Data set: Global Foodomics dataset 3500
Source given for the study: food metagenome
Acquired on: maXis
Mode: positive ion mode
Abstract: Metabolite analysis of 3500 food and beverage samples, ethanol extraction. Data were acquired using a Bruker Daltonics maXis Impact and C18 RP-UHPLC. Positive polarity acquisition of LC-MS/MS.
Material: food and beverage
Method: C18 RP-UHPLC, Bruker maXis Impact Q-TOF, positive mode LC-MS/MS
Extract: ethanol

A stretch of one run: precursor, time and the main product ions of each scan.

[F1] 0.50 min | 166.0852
m/z,интенсивность
121.0835,0.17
120.0817,1.00
118.0647,0.05
104.0596,0.05
103.0554,0.83
93.0726,0.04
91.0552,0.06
79.0553,0.04

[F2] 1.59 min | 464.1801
m/z,интенсивность
339.1098,0.04
321.0992,0.02
306.1392,0.09
305.1367,1.00
287.1260,0.11
266.1487,0.02
265.1433,0.11
247.1312,0.04
229.1248,0.02
217.1230,0.02
203.1075,0.02
201.1287,0.02
187.1126,0.02
175.0752,0.02

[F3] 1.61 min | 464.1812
m/z,интенсивность
339.1108,0.05
321.1007,0.02
306.1407,0.09
305.1367,1.00
287.1260,0.14
265.1433,0.13
247.1317,0.04
217.1219,0.02
211.1110,0.03
203.1075,0.02
187.1094,0.02
185.0424,0.03
175.0750,0.02
159.1169,0.02

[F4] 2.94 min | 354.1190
m/z,интенсивность
268.1227,0.04
251.1113,0.05
250.1073,0.34
222.1120,0.29
177.0543,0.04
138.0912,0.17
131.0524,0.03
130.0495,0.42
122.0694,0.12
121.0653,1.00
103.0544,0.04
85.0301,0.03

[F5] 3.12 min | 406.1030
m/z,интенсивность
317.0541,0.05
299.0450,0.10
247.0602,0.10
237.0304,0.19
226.0813,0.08
225.0741,0.12
219.0144,0.13
208.0727,0.12
207.0664,1.00
201.0078,0.06
185.0432,0.17
175.0391,0.35
147.0442,0.24
119.0495,0.10

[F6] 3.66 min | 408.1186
m/z,интенсивность
301.0592,0.15
283.0484,0.07
259.0504,0.04
249.0724,0.39
237.0266,0.06
227.0912,0.09
223.0274,0.04
210.0856,0.05
209.0812,0.35
185.0470,0.05
181.0896,0.05
168.0752,0.09
167.0701,1.00
97.0296,0.05

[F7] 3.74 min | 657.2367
m/z,интенсивность
657.2369,0.63
622.0248,0.02
498.1293,0.03
497.1923,0.04
497.1243,0.12
496.1891,0.27
495.1836,1.00
453.1411,0.08
435.1680,0.02
433.1873,0.06
329.0826,0.05
249.0743,0.02
145.0515,0.02
127.0387,0.06

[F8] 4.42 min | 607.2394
m/z,интенсивность
605.2716,0.02
604.2433,0.03
369.1229,0.05
351.1061,0.07
303.0887,0.05
301.0741,0.04
225.0732,0.02
208.0693,0.15
207.0662,1.00
176.0423,0.02
175.0399,0.22
147.0454,0.05
127.0410,0.04

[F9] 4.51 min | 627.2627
m/z,интенсивность
625.2431,0.06
625.0336,0.14
624.0339,1.00
623.0317,0.07
585.2923,0.12
581.2548,0.06
560.0199,0.06
542.0134,0.11
525.2729,0.06
479.9947,0.06
329.0851,0.07
327.0838,0.12
207.0665,0.08
127.0400,0.21

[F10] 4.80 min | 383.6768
m/z,интенсивность
383.6754,1.00
375.6725,0.07
375.1706,0.22
374.6729,0.56
370.1827,0.06
369.6799,0.13
369.1709,0.08
368.6697,0.18
360.6758,0.14
326.1593,0.10
313.1387,0.08
304.1337,0.09
298.1331,0.10
107.0497,0.14

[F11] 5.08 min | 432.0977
m/z,интенсивность
338.0731,0.09
254.0584,0.03
253.0547,0.69
248.0598,0.02
247.0589,0.15
246.0420,0.02
245.0547,0.03
244.0516,0.31
230.0481,0.06
229.0475,1.00
208.0701,0.04
207.0652,0.40
206.0580,0.04
178.0619,0.02

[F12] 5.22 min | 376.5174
m/z,интенсивность
374.1325,0.46
373.1319,0.06
360.1118,0.04
359.1106,0.12
358.1021,0.10
345.0886,0.24
344.0842,1.00
343.0800,0.15
331.1046,0.03
330.1050,0.05
316.0881,0.04

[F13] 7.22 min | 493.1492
m/z,интенсивность
287.0911,0.06
270.0865,0.03
269.0812,0.05
245.1189,0.03
208.0701,0.10
207.0659,1.00
203.0309,0.05
202.0240,0.03
201.0198,0.13
192.0425,0.04
179.0711,0.08
167.0720,0.03
163.0721,0.03
151.0775,0.02

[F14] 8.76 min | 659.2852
m/z,интенсивность
659.2878,1.00

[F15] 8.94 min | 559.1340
m/z,интенсивность
559.1310,1.00
357.0652,0.11
356.0720,0.06
355.0771,0.04
300.0607,0.07
299.0619,0.07
287.0074,0.05
286.0074,0.04
227.0369,0.03
225.0577,0.05
224.0637,0.05
223.0638,0.05

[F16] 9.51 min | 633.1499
m/z,интенсивность
633.1492,1.00
361.0265,0.06
360.0270,0.06
357.0705,0.20
356.0717,0.06
355.0689,0.10
301.0584,0.07
300.0677,0.05
299.0631,0.05
287.0113,0.07
285.0110,0.10
225.0594,0.05
224.0648,0.04
223.0643,0.13

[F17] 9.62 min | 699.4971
m/z,интенсивность
665.5945,0.06
575.5009,0.10
574.4929,0.36
573.4891,1.00
401.3529,0.08
384.3252,0.17
335.2591,0.05
313.2744,0.09
261.2202,0.06
183.0417,0.05
149.1352,0.05
135.1157,0.07
109.1022,0.05
95.0874,0.05

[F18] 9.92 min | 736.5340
m/z,интенсивность
736.5330,1.00
597.4754,0.03

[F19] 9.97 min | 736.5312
m/z,интенсивность
736.5328,1.00
482.3088,0.02

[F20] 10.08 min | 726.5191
m/z,интенсивность
723.4803,0.04
601.5131,0.10
600.5064,0.38
599.5049,1.00
597.4808,0.06
339.2906,0.10
335.2589,0.06
265.2545,0.10
261.2225,0.09
183.0428,0.10
149.1327,0.05
148.9984,0.08
135.1174,0.06
121.1031,0.05

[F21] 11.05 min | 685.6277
m/z,интенсивность
668.6178,0.11
667.6136,0.19
404.3714,0.08
403.3674,0.22
402.3573,0.05
401.3516,0.22
388.3458,0.03
387.3459,0.30
386.3422,1.00
385.3315,0.19
384.3268,0.60
355.2987,0.06
131.0840,0.03
105.0707,0.08

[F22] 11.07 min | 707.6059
m/z,интенсивность
707.6062,1.00
705.5884,0.04
203.0549,0.01

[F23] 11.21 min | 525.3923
m/z,интенсивность
525.3929,0.34
523.6027,0.51
523.2146,0.04
522.5997,1.00
190.9014,0.05

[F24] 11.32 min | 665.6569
m/z,интенсивность
665.6513,0.08
663.4847,0.07
649.6616,0.10
648.6491,0.57
647.6432,1.00
384.4044,0.16
383.3994,0.85
382.3857,0.29
381.3849,0.91
366.3753,0.13
365.3568,0.08
364.3579,0.20
311.2944,0.27
100.1133,0.20

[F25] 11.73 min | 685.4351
m/z,интенсивность
685.4338,1.00

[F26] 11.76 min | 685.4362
m/z,интенсивность
685.4363,1.00

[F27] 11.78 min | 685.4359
m/z,интенсивность
685.4354,1.00

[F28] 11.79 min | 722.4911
m/z,интенсивность
722.4843,0.02
686.4400,0.24
685.4362,1.00
664.4549,0.04
663.4528,0.07
608.3959,0.03
607.3917,0.09
595.4716,0.03
573.4893,0.02
552.3304,0.03
551.3303,0.11
496.2759,0.02
495.2668,0.09
148.9982,0.05
